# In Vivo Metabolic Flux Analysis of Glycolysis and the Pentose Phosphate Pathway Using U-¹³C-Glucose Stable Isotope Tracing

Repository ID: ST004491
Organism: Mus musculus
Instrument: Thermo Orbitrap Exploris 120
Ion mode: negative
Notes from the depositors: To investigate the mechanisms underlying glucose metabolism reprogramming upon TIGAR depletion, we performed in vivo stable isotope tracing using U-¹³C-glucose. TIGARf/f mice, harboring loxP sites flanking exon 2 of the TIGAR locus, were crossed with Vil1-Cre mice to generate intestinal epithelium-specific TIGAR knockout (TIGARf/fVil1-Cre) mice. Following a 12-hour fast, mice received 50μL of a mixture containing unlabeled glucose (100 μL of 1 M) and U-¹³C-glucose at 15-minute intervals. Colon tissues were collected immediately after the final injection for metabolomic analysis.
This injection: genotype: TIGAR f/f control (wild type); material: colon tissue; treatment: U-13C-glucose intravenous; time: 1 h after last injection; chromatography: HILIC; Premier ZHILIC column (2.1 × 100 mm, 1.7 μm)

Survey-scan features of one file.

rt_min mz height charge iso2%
4.86 644.1601 1.8e5 - -
4.86 720.0721 1.6e5 1 -
4.87 429.1044 1.2e6 1 -
4.87 666.1426 1.1e6 1 7
4.87 704.0982 9.4e5 1 9
4.87 78.9590 7.9e5 - -
4.87 881.1984 7.7e5 1 10
4.87 114.0561 7.0e5 1 9
4.87 903.1807 7.0e5 1 10
4.87 314.9735 5.1e5 - -
4.87 158.0459 4.6e5 1 -
4.87 919.1542 4.4e5 1 16
4.87 311.9794 3.8e5 - -
4.87 215.0458 2.8e5 - -
4.87 167.0462 2.1e5 - -
4.87 152.9959 1.4e6 1 -
4.87 243.0275 1.3e6 1 -
4.87 202.0788 8.7e5 1 -
4.87 101.0244 4.0e5 - -
4.87 941.1356 3.8e5 1 -
4.87 458.0835 3.6e5 1 -
4.87 273.1205 3.5e5 1 -
4.87 171.0064 2.8e5 - -
4.87 85.0295 2.3e5 - -
4.87 78.9582 1.7e5 - -
4.88 203.0867 4.3e5 - -
4.88 201.0710 2.5e5 1 -
4.88 480.0652 2.3e5 - -
4.88 770.1274 1.8e5 - -
4.88 533.0895 4.6e5 - -
4.88 239.1150 4.3e5 1 -
4.88 556.1647 2.8e5 - -
4.88 608.1502 2.5e5 1 -
4.88 120.0316 1.8e5 - -
4.89 134.8947 1.0e6 - -
4.89 296.0517 9.9e5 1 -
4.89 129.0194 9.0e5 - -
4.89 296.0988 1.9e5 - -
4.89 759.2438 1.6e5 - -
4.89 147.0299 9.8e5 - -
4.89 99.0087 3.2e5 - -
4.91 445.1311 1.9e5 1 -
4.91 288.1202 1.0e6 1 17
4.91 310.1021 3.7e5 1 18
4.91 131.0350 2.0e5 - -
4.91 196.9943 1.8e5 - -
4.93 324.0937 1.0e6 1 2
4.93 85.0043 3.1e5 - -
4.93 236.0776 1.6e5 1 -
4.94 116.0353 2.1e5 - -
4.94 134.0472 1.9e5 - -
4.94 136.8920 1.8e5 - -
4.95 134.8949 5.3e5 - -
4.95 146.9660 4.7e5 - -
4.95 535.0844 3.4e5 - -
4.95 114.9341 1.7e5 - -
4.95 112.0517 4.6e5 - -
4.95 196.9943 2.3e5 - -
4.97 147.0299 5.0e5 - -
4.97 232.9247 2.0e5 - -
4.97 141.0170 1.3e6 - -
4.97 154.9474 6.5e5 - -
4.97 195.9058 5.0e5 1 -
4.97 117.9287 3.7e5 - -
4.97 134.0472 2.1e5 1 -
4.97 305.0231 1.8e5 1 -
4.98 217.0030 8.8e5 - -
4.98 172.9579 4.2e5 - -
4.98 143.9915 2.0e5 - -
4.99 301.1518 4.0e5 1 -
5.00 147.0299 4.4e5 - -
5.00 158.9391 2.3e5 - -
5.00 192.9113 1.6e5 - -
5.01 272.8832 7.3e5 - -
5.02 87.0087 5.2e5 - -
5.02 154.0622 3.2e5 - -
5.02 168.0336 2.5e5 - -
5.03 448.0174 2.2e5 - -
5.03 195.9058 6.2e5 - -
5.03 350.0404 5.3e5 1 11
5.04 366.0143 4.2e5 1 8
5.04 245.1143 3.2e5 1 -
5.04 321.1303 3.1e5 1 -
5.04 679.1063 2.6e5 1 -
5.04 176.8953 2.0e5 - -
5.04 432.0435 1.9e5 - -
5.04 133.0143 1.5e6 - -
5.04 344.0323 9.1e5 1 -
5.04 136.8917 4.7e5 - -
5.04 686.0993 3.6e5 - -
5.04 695.0806 2.6e5 - -
5.04 112.0517 5.7e5 - -
5.04 657.1246 5.5e5 1 -
5.04 651.1171 5.2e5 1 20
5.04 673.0994 3.4e5 1 -
5.04 168.9894 2.6e5 - -
5.04 134.0472 2.5e5 - -
5.04 334.0716 1.7e5 - -
5.05 134.8947 1.4e6 - -
5.05 254.0783 1.0e6 1 -
5.05 128.0353 5.6e5 - -
5.05 143.0462 4.2e5 - -
5.05 177.0339 3.7e5 - -
5.05 307.9803 3.6e5 - -
5.05 210.0884 2.9e5 - -
5.05 404.0071 2.3e5 - -
5.05 120.0316 2.2e5 - -
5.05 307.0744 7.0e5 - -
5.05 697.1035 4.5e5 1 -
5.05 160.0074 4.0e5 - -
5.05 73.0295 2.7e5 - -
5.05 982.2051 2.6e5 1 28
5.05 613.1601 2.6e5 1 -
5.05 323.9963 2.1e5 - -
5.05 1004.1870 2.0e5 1 -
5.06 87.0087 1.1e6 - -
5.06 72.5715 7.8e5 - -
5.06 691.0960 6.3e5 1 -
5.06 366.9972 2.3e5 - -
5.06 326.9906 2.1e5 - -
5.06 179.0462 1.7e5 - -
5.06 89.0244 8.1e5 - -
5.07 202.0788 1.5e6 1 -
5.07 201.0710 5.2e5 - -
5.07 88.0404 2.4e5 - -
5.07 72.6829 2.0e5 - -
5.07 72.5715 8.6e5 - -
5.07 77.0136 6.9e5 - -
5.07 85.0295 6.2e5 - -
5.07 350.0693 3.0e5 - -
5.07 617.1448 2.5e5 1 -
5.07 286.9865 2.5e5 - -
5.08 538.0829 9.5e5 1 7
5.08 203.0866 7.5e5 - -
5.08 1022.1846 5.7e5 1 17
5.08 165.0404 5.4e5 - -
5.08 161.0455 5.1e5 - -
5.08 368.0376 4.9e5 - -
5.08 1040.1820 4.7e5 1 10
5.08 523.9585 4.0e5 - -
5.08 1000.2034 3.4e5 1 -
5.08 713.0778 3.0e5 - -
5.08 351.0724 2.7e5 1 -
5.08 556.0934 2.4e5 - -
5.08 209.0303 2.3e5 - -
5.08 658.1565 2.1e5 - -
5.08 1038.1571 1.7e5 - -
5.08 77.1251 1.6e5 - -
5.08 347.0528 8.9e5 - -
5.08 665.1397 5.6e5 1 -
5.08 349.0659 4.0e5 - -
5.08 74.0247 1.7e5 - -
5.08 731.0747 6.8e5 1 15
5.08 134.0472 5.9e5 - -
5.08 698.1354 1.8e5 - -
5.08 413.0806 1.7e5 - -
5.08 444.0235 1.7e5 - -
5.09 147.0299 7.3e5 - -
5.09 443.9866 5.1e5 1 -
5.09 418.0017 3.7e5 1 -
5.09 737.0827 3.6e5 - -
5.09 651.1414 2.8e5 1 -
5.09 428.0588 1.4e6 1 -
5.09 161.0455 7.9e5 1 -
5.09 424.0331 4.6e5 - -
5.09 444.0329 3.9e5 - -
5.09 753.0568 2.7e5 - -
5.09 404.0146 1.6e5 - -
5.10 85.0043 4.2e5 - -
5.10 406.0222 3.2e5 - -
5.10 466.0146 3.0e5 - -
5.10 431.0334 2.2e5 - -
5.10 450.0407 3.5e5 - -
5.10 154.9474 1.9e5 - -
5.11 141.0170 7.8e5 1 -
5.11 210.9105 7.2e5 - -
5.11 245.9711 4.3e5 - -
5.11 192.9114 2.6e5 - -
5.11 228.9446 2.1e5 - -
5.12 403.5556 1.3e6 2 -
5.12 830.1005 2.4e5 1 -
5.12 480.0303 7.8e5 1 -
5.12 304.0786 5.4e5 1 -
5.12 496.0042 2.3e5 - -
5.13 808.1186 9.9e5 1 12
5.13 270.8773 5.1e5 - -
5.13 273.1205 4.3e5 1 -
5.13 518.0151 2.2e5 - -
5.13 335.0750 1.8e5 - -
5.13 124.0074 1.8e5 - -
5.13 260.9658 1.8e5 - -
5.13 614.0050 1.6e5 - -
5.13 684.0840 2.6e5 - -
5.13 344.9684 2.6e5 - -
5.13 86.0109 2.6e5 - -
5.13 96.9696 1.6e5 - -
5.13 1009.1646 5.7e5 1 19
5.13 930.0509 3.9e5 - -
5.13 562.0358 2.6e5 1 -
5.13 80.9633 1.8e5 - -
